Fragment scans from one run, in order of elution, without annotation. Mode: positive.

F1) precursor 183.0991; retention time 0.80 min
77.0329  1; 97.9667  1; 103.0513  3; 108.9791  1; 113.0312  1
113.0616  1; 119.0016  2; 120.0917  1; 123.0499  3; 123.0860  2
124.0723  1; 125.1087  1; 126.0931  1; 128.9830  1; 129.9876  1
131.9718  1; 136.0737  11; 137.0821  2; 138.0643  1; 146.9951  1
147.0523  1; 147.0793  2; 153.9758  1; 155.0422  1; 155.0660  1
156.1331  1; 164.9735  1; 165.0048  5; 165.0535  10; 165.0935  4
165.1221  1; 166.0555  2; 166.0956  1; 167.1042  1; 178.0466  1
183.0995  100

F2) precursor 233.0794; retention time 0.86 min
97.0669  4; 100.9681  5; 107.0513  4; 119.0845  4; 131.0715  5
137.0289  6; 138.0737  7; 141.0892  3; 155.0709  3; 159.1013  5
160.9862  2; 162.0411  4; 163.0000  4; 170.0761  4; 171.1027  7
173.1166  3; 180.9783  4; 187.0717  4; 187.0958  3; 189.0216  4
191.1043  4; 197.0755  6; 199.0359  8; 199.0735  4; 199.0910  4
209.9874  3; 210.0946  6; 214.0387  4; 215.0202  3; 215.1458  3
215.9911  3; 216.0967  4; 217.1059  10; 224.0462  4; 224.0976  4
233.0780  100

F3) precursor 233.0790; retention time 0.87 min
107.0859  6; 112.0877  6; 132.1042  5; 142.0824  8; 142.1198  6
144.9682  5; 155.0681  17; 157.0836  7; 167.1126  5; 168.1115  6
173.0874  13; 180.9767  10; 187.0319  5; 187.1408  4; 190.1339  5
190.9627  8; 191.0236  4; 191.0575  5; 192.0301  5; 197.1137  6
198.0902  5; 199.0638  5; 199.0943  15; 199.1295  5; 205.0650  8
215.0612  6; 215.0892  11; 215.1356  16; 216.1078  5; 217.0486  6
217.1034  21; 217.1341  5; 217.1471  5; 219.9386  6; 224.0577  4
233.0786  100

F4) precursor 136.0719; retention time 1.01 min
81.0704  11; 90.0072  13; 94.0744  10; 98.9775  11; 103.0358  15
118.9398  13; 134.0423  18; 136.0732  100

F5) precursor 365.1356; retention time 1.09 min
157.1171  13; 165.0818  12; 167.0711  44; 168.0734  9; 175.1780  10
181.0860  15; 181.1507  7; 183.1011  17; 184.1017  9; 185.0670  13
188.0707  57; 189.1248  10; 191.0295  10; 205.0988  32; 209.0935  8
223.1043  9; 225.0683  9; 234.0474  9; 247.1317  12; 253.1067  11
267.0492  10; 283.0282  9; 285.1520  9; 293.1349  8; 307.0057  8
309.2336  11; 329.1694  18; 349.2655  41; 350.2509  9; 356.7193  9
358.0807  8; 363.1165  14; 363.1929  9; 363.2234  10; 363.2918  10
365.1392  100

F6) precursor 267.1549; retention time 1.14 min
103.0298  6; 137.1101  6; 147.0564  5; 154.0895  3; 155.1038  6
162.0932  7; 164.0676  6; 166.0664  7; 173.0209  5; 173.0924  6
175.0327  2; 183.0120  4; 183.1033  6; 184.0592  7; 195.1254  7
203.1326  5; 205.9444  2; 207.0762  5; 209.0719  5; 221.1016  11
223.1638  4; 231.0886  7; 232.1400  5; 241.0859  4; 249.1231  11
250.1030  5; 251.1080  5; 251.1616  7; 251.1861  15; 265.0886  6
265.1288  9; 267.1572  100

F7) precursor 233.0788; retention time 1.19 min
161.0586  4; 170.0448  3; 173.0796  8; 178.8962  4; 181.0821  5
189.0351  3; 196.9770  4; 197.0773  3; 197.1507  4; 198.0847  3
199.0293  3; 199.0925  2; 203.1310  4; 214.1040  3; 215.1289  10
217.1074  44; 217.1430  13; 218.1445  3; 225.1048  4; 231.1848  4
233.0774  100

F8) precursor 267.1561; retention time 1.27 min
83.0199  5; 101.0563  6; 103.0387  12; 104.0424  6; 111.0436  7
115.0727  4; 129.0964  8; 131.0121  6; 134.9993  6; 139.1154  7
147.0649  9; 165.0818  6; 169.1060  6; 174.0683  6; 174.1240  7
183.0963  6; 191.0650  4; 191.1254  4; 203.0659  6; 203.1084  4
206.9735  4; 208.0906  6; 209.1269  8; 221.0717  9; 221.1093  10
223.1276  5; 231.0858  6; 231.1376  5; 231.1561  7; 232.9176  4
248.0992  4; 249.0867  11; 249.1250  5; 249.1501  13; 251.1682  5
267.1569  100

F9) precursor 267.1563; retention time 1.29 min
99.0800  14; 103.0788  21; 107.0471  10; 112.0610  9; 116.0662  12
117.0932  20; 127.0758  14; 129.1021  15; 142.0895  11; 143.1021  10
145.1017  8; 151.1130  9; 157.1041  11; 165.0924  11; 183.0664  11
189.0146  9; 190.1296  13; 191.0311  10; 192.1020  12; 201.0071  10
207.0664  8; 207.1470  12; 209.1343  10; 211.0118  14; 221.1037  26
223.1189  10; 228.0308  9; 231.1645  16; 237.0288  11; 249.1371  14
249.2227  10; 251.1642  10; 251.1889  11; 261.0598  9; 263.0203  10
267.1591  100

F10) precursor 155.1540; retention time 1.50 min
95.0462  10; 95.0863  18; 109.0651  13; 109.0970  7; 123.0377  8
131.9767  6; 135.9476  6; 135.9876  6; 136.0753  15; 136.9527  10
137.0303  6; 137.0609  19; 137.0968  14; 137.9787  5; 155.1548  100

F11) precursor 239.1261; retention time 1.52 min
86.0950  31; 89.0610  27; 99.0410  23; 99.1192  28; 105.0343  20
125.0564  21; 126.0499  22; 132.1047  21; 133.0819  20; 147.0600  22
149.0808  25; 151.1360  22; 163.0760  100; 175.0920  27; 179.1047  18
179.1248  24; 180.0628  16; 188.9775  28; 196.1470  26; 204.9285  22
205.1177  19; 221.0383  16; 221.0673  25; 221.1226  21; 221.1461  28
221.1898  19; 222.0727  21; 222.1030  21; 222.1451  20; 223.0913  33
223.1378  21

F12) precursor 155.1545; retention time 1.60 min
86.0316  5; 95.0507  9; 95.0827  4; 97.0695  3; 109.0642  9
111.0431  7; 111.0795  8; 113.0946  4; 119.0003  4; 119.0814  5
123.0408  4; 136.9493  4; 137.0601  17; 137.0923  4; 139.0756  5
155.1548  100

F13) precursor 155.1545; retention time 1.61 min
93.0730  4; 95.0558  10; 96.0895  5; 97.0295  3; 97.0647  2
99.0454  3; 109.1041  3; 111.0780  5; 119.0245  6; 121.0645  4
123.0414  4; 136.0676  4; 136.9480  10; 137.0266  4; 137.0593  10
137.1187  6; 140.0476  3; 146.0435  5; 152.0254  3; 155.1536  100

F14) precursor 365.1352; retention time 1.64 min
84.0464  13; 87.0451  7; 117.0934  22; 125.0947  7; 129.1040  10
131.0823  8; 157.1280  11; 159.1029  8; 167.0756  17; 177.0597  8
181.0812  8; 185.0813  15; 186.0797  7; 187.0534  7; 189.1302  10
194.0490  9; 207.0652  8; 207.0993  8; 214.1472  10; 249.0682  10
276.1217  7; 299.1303  9; 303.0882  12; 310.0490  12; 313.2117  7
321.0872  8; 321.2336  8; 338.1926  8; 341.0535  7; 345.0876  10
348.1304  6; 349.1628  7; 349.2487  7; 349.2794  11; 350.2617  12
365.1372  100

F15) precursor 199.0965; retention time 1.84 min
85.0604  26; 94.0701  22; 95.0894  24; 107.0824  29; 114.0629  31
122.0942  28; 123.0780  27; 135.0795  27; 137.0940  11; 139.0884  34
140.0428  41; 153.0855  22; 155.0733  18; 155.1049  49; 165.0911  40
170.0864  36; 173.0842  60; 177.9729  9; 181.0844  77; 182.0548  23
182.0912  17; 182.1348  37; 183.1000  100; 189.0409  23

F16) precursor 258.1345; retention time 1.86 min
84.0786  4; 94.0677  5; 99.0418  4; 101.0581  4; 115.0727  5
125.0617  6; 135.0812  4; 136.0778  7; 137.0947  3; 143.1151  3
147.0756  4; 151.0766  4; 163.0350  3; 167.0752  7; 180.1427  5
183.0988  4; 187.0881  4; 193.1294  5; 198.0420  5; 203.1778  4
205.1236  5; 207.0172  4; 207.1010  3; 207.1369  4; 212.0644  4
212.1063  3; 213.0496  3; 221.2022  4; 223.1255  4; 225.1446  4
239.1451  5; 240.1721  4; 240.9973  7; 241.1443  5; 242.0987  4
258.1354  100

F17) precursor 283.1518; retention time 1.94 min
85.0623  4; 86.0942  7; 94.0404  5; 99.0473  4; 99.0544  5
103.0387  8; 105.0696  4; 127.0402  7; 137.0778  4; 139.0480  4
140.0462  5; 147.0769  6; 156.0808  6; 169.1394  5; 173.1284  4
177.1109  4; 179.1019  4; 188.1098  4; 209.1387  5; 219.1225  4
224.1245  5; 225.1244  4; 228.9100  4; 236.0591  4; 243.0111  8
248.1492  5; 252.1319  6; 256.1688  7; 265.1109  7; 265.1572  7
266.2523  4; 267.1140  5; 267.1492  9; 269.1505  5; 281.1365  5
283.1506  100

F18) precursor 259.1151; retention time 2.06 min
94.0705  6; 95.0463  9; 96.0501  5; 99.0596  4; 100.0519  4
109.1039  4; 117.0672  5; 124.0474  5; 132.1028  5; 139.0337  4
143.1040  4; 146.0593  5; 151.0757  4; 153.1303  5; 156.1362  5
160.1143  5; 163.0736  4; 175.0458  5; 180.1354  4; 185.0993  4
188.0693  5; 189.0980  5; 189.1306  4; 201.0052  4; 207.1006  12
214.1551  6; 223.0932  4; 223.9720  5; 225.1098  7; 225.1428  10
241.0706  4; 241.1192  9; 243.1147  8; 243.1384  8; 249.0502  6
259.1154  100

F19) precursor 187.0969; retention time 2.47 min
88.9943  5; 93.0722  3; 95.0866  29; 99.0038  3; 99.0419  3
99.0787  3; 105.0717  7; 107.0861  4; 111.0867  3; 113.0603  3
123.0796  70; 124.0828  13; 125.0930  3; 127.0763  3; 135.0448  3
135.0804  3; 141.0574  5; 141.0901  23; 142.0921  3; 150.0975  2
151.0760  25; 151.1075  4; 153.0537  3; 153.0906  13; 154.0584  2
157.0497  4; 159.0819  3; 159.1019  5; 163.1122  2; 169.0860  22
169.1196  2; 170.1131  3; 171.0623  3; 171.1044  13; 172.0832  4
187.0980  100

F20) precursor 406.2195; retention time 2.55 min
84.0437  15; 86.0976  33; 102.0535  31; 107.0993  12; 115.0741  13
124.0409  24; 130.0509  48; 145.0501  13; 148.0630  100; 157.0908  13
157.1257  14; 177.0991  13; 178.0839  11; 181.0506  11; 186.1248  16
189.1340  11; 193.0844  12; 209.1337  18; 227.1305  13; 232.1316  18
233.0823  18; 250.0713  25; 268.0732  16; 276.1364  10; 293.1859  14
324.1217  12; 332.1188  10; 341.1811  13; 343.1595  11; 343.1906  11
345.1750  11; 349.1814  44; 387.1796  14; 387.2076  18; 391.2393  18
404.2404  20

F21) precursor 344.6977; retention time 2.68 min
86.0968  70; 105.0686  17; 123.0462  15; 129.1021  13; 130.0938  14
132.1010  93; 135.0802  16; 142.0959  16; 151.0392  25; 163.0747  94
165.0517  18; 177.0529  15; 181.0517  38; 187.1092  100; 193.0488  46
199.0601  14; 203.1063  15; 209.1025  15; 229.0839  17; 229.1175  21
244.1747  13; 254.1244  18; 256.0719  17; 267.1389  13; 289.1822  14
292.1684  14; 303.0899  14; 309.2112  16; 311.1506  16; 325.0955  20
325.1978  20; 326.1885  27; 327.0902  29; 327.1771  18; 343.1945  50
344.7002  18

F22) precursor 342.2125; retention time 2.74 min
99.0406  13; 103.0406  32; 105.0332  27; 108.0943  13; 123.0428  13
125.0579  11; 127.0735  14; 137.0592  11; 151.1113  16; 163.0781  77
164.0966  17; 167.0665  22; 174.1051  11; 181.0510  100; 182.0538  26
195.1181  21; 199.0564  12; 209.1117  15; 211.0755  16; 217.1113  13
229.0779  12; 229.1513  23; 281.1732  12; 288.1015  13; 289.1429  14
294.1815  11; 297.7023  11; 307.1985  12; 323.1641  11; 323.1964  17
324.2126  13; 325.1888  65; 326.1064  11; 326.2089  15; 327.0948  17
340.1864  17

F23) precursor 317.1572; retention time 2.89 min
95.0833  4; 99.0432  6; 105.0352  5; 141.0901  5; 149.0583  38
150.0623  5; 161.0963  8; 165.0912  6; 181.0525  4; 189.0937  5
193.1181  4; 205.1253  7; 211.0750  13; 212.0817  9; 219.1384  4
221.1477  4; 237.0922  8; 247.0579  6; 247.1337  9; 259.1537  10
263.1558  5; 265.1418  32; 266.1450  5; 279.1376  18; 280.1412  11
281.1436  6; 281.1810  6; 283.1584  7; 283.1900  6; 284.1547  4
297.1472  7; 298.1482  6; 299.1519  5; 315.1427  9; 315.1693  5
317.1560  100

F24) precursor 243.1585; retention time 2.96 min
97.0693  30; 97.1047  37; 99.0426  69; 101.0592  27; 107.0833  20
109.1049  22; 122.0622  18; 125.0950  67; 126.1062  20; 132.0452  20
133.0974  26; 137.0965  30; 139.0796  20; 140.1128  28; 143.1035  74
144.1104  23; 153.0917  71; 165.0966  47; 167.1076  70; 175.0727  18
179.1058  22; 181.1010  21; 183.1036  69; 185.0497  21; 189.1138  34
198.1357  23; 207.0981  32; 207.1389  100; 208.1393  26; 209.1132  36
225.0778  22; 225.1132  86; 225.1497  44; 227.1288  35; 241.1059  31
243.1612  84

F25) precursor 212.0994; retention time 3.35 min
105.0332  33; 149.0594  100; 150.0631  13

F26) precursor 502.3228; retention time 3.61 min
103.0398  56; 117.0582  16; 117.0897  33; 119.0870  11; 123.0772  11
123.1224  14; 131.0684  68; 133.0847  14; 175.1345  28; 177.1114  25
183.1444  14; 211.1046  12; 233.1346  12; 233.1794  18; 245.1404  14
251.1396  12; 253.1227  24; 267.1592  17; 307.1662  14; 311.1634  14
355.2204  11; 369.2081  19; 370.1381  14; 433.2566  12; 451.2275  11
451.2888  13; 458.2740  11; 467.2578  13; 468.1252  11; 485.2983  64
486.2910  27; 487.3168  12; 494.7726  12; 495.7790  12; 499.2541  13
502.3203  100

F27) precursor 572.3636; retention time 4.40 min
99.0419  2; 99.0829  2; 103.0392  6; 115.0745  5; 117.0531  2
117.0897  7; 125.0975  2; 131.0705  2; 133.0835  2; 143.1047  3
157.1217  20; 158.1249  3; 175.1303  8; 176.1358  2; 177.0526  2
191.0899  2; 202.1093  2; 207.1241  1; 215.1635  4; 227.1651  2
233.1759  6; 235.1155  2; 291.2192  2; 323.1714  2; 341.1789  5
361.2316  2; 371.2210  3; 381.2176  3; 399.2205  4; 521.3478  2
537.3538  2; 539.3524  2; 555.3333  7; 556.2883  2; 557.3853  4
572.3627  100

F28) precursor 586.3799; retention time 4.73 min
99.0776  3; 103.0386  11; 117.0913  8; 125.0995  4; 133.0840  5
157.1220  16; 161.0794  5; 175.0951  3; 175.1334  7; 177.1135  3
187.0984  4; 189.1151  4; 207.1245  4; 215.1672  5; 216.1738  4
227.1261  5; 227.1643  3; 233.1471  3; 233.1734  7; 245.1392  10
297.1568  5; 307.1904  3; 355.1970  7; 365.1884  3; 395.2347  4
413.2369  5; 424.2705  3; 471.2781  4; 535.3218  4; 569.3484  8
570.3298  4; 583.3025  7; 583.3996  4; 584.3120  9; 584.3484  5
586.3773  100

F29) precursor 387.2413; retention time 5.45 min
91.0486  18; 93.0682  24; 95.0867  14; 96.0907  19; 97.0987  19
109.0646  13; 111.0794  61; 125.0958  23; 135.0787  12; 143.1086  25
151.1155  11; 157.0850  12; 167.1111  15; 169.0891  15; 171.1065  12
173.1378  12; 177.1243  18; 181.0920  13; 189.1073  29; 212.1180  11
227.1290  18; 231.0930  12; 251.1287  11; 253.1778  12; 255.1547  13
273.1851  16; 293.2098  17; 295.2245  14; 313.1801  13; 323.1834  12
367.2470  15; 369.2271  100; 369.2750  12; 371.2818  20; 385.2231  46
385.2902  13

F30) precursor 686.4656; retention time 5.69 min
99.0779  11; 115.0772  9; 115.1102  8; 117.0594  11; 117.0895  32
119.0867  8; 131.0697  67; 132.0749  12; 133.0836  13; 175.1326  23
189.1146  17; 219.1420  10; 225.1433  10; 227.1275  13; 239.1454  10
243.1593  12; 247.1520  11; 282.2826  11; 293.2171  8; 295.1073  13
337.1095  20; 357.1434  11; 371.1788  15; 371.2506  8; 372.2255  9
373.2002  11; 375.2130  13; 481.2913  8; 513.3260  10; 651.3963  9
667.4142  10; 683.3735  15; 684.3662  18; 684.4065  18; 684.8699  17
686.4619  100

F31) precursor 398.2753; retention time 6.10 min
81.0304  7; 99.0791  6; 117.0904  22; 135.1019  4; 157.1046  4
175.1347  8; 176.1374  4; 186.1231  6; 233.1708  8; 255.1591  3
291.2138  6; 296.2946  100; 297.2968  14; 389.2476  7

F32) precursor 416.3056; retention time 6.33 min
99.0807  8; 101.0975  3; 108.0862  3; 115.0761  5; 117.0908  100
118.0923  8; 135.1018  8; 146.1102  3; 175.1328  60; 176.1376  6
204.1555  5; 233.1765  28; 234.1774  6; 291.2186  8; 309.2281  4
349.2620  3; 367.2669  6

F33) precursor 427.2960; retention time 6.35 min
81.0309  23; 99.0800  13; 101.0975  4; 108.0856  5; 115.0751  6
117.0906  100; 118.0944  12; 135.1041  5; 146.1113  4; 157.1194  6
159.1358  5; 166.1290  5; 175.1329  64; 176.1338  5; 177.1387  3
186.1238  23; 215.1477  7; 233.1752  25; 234.1791  7; 251.1866  6
255.1590  4; 291.2177  25; 292.2235  4; 313.1989  7; 331.2059  6
349.2583  4; 367.2677  3; 371.2402  5; 389.2528  13; 408.3042  4
425.3016  5; 427.2980  4

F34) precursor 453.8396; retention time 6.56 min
81.0324  4; 99.0791  5; 115.0738  5; 117.0908  100; 118.0938  3
131.0696  10; 135.1011  4; 157.1223  6; 175.1328  45; 176.1373  5
186.1243  6; 204.1518  4; 233.1738  32; 234.1758  3; 251.1854  3
291.2184  15; 349.2575  5; 367.2673  3; 407.3031  4; 425.3108  3

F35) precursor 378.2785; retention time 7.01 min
89.0579  17; 99.0800  42; 100.0840  12; 107.9673  4; 109.1045  4
113.1326  4; 115.0750  20; 117.0914  100; 123.1168  4; 133.0840  36
135.0986  8; 151.1058  5; 157.1227  20; 158.1285  4; 161.1317  5
166.1298  7; 175.1326  60; 176.1353  7; 177.1104  27; 177.1401  6
193.1174  4; 195.1229  80; 196.1225  4; 233.1776  51; 234.1769  8
235.1931  5; 239.1755  5; 291.2129  16; 309.2289  4; 332.1064  4
333.2986  10; 345.2025  4; 361.2826  4; 363.3106  25; 367.2717  4
376.2805  8

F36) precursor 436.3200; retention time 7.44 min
99.0794  44; 101.0960  6; 115.0749  18; 117.0900  100; 118.0952  7
135.1001  6; 147.1157  3; 157.1219  37; 175.1329  65; 176.1377  5
233.1735  38; 234.1764  3; 251.1860  5; 291.2142  12; 309.2272  8
349.2533  3; 399.3166  3; 417.3317  3; 421.3459  3; 425.3058  4

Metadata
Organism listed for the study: Homo sapiens
Acquired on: maXis
Preparation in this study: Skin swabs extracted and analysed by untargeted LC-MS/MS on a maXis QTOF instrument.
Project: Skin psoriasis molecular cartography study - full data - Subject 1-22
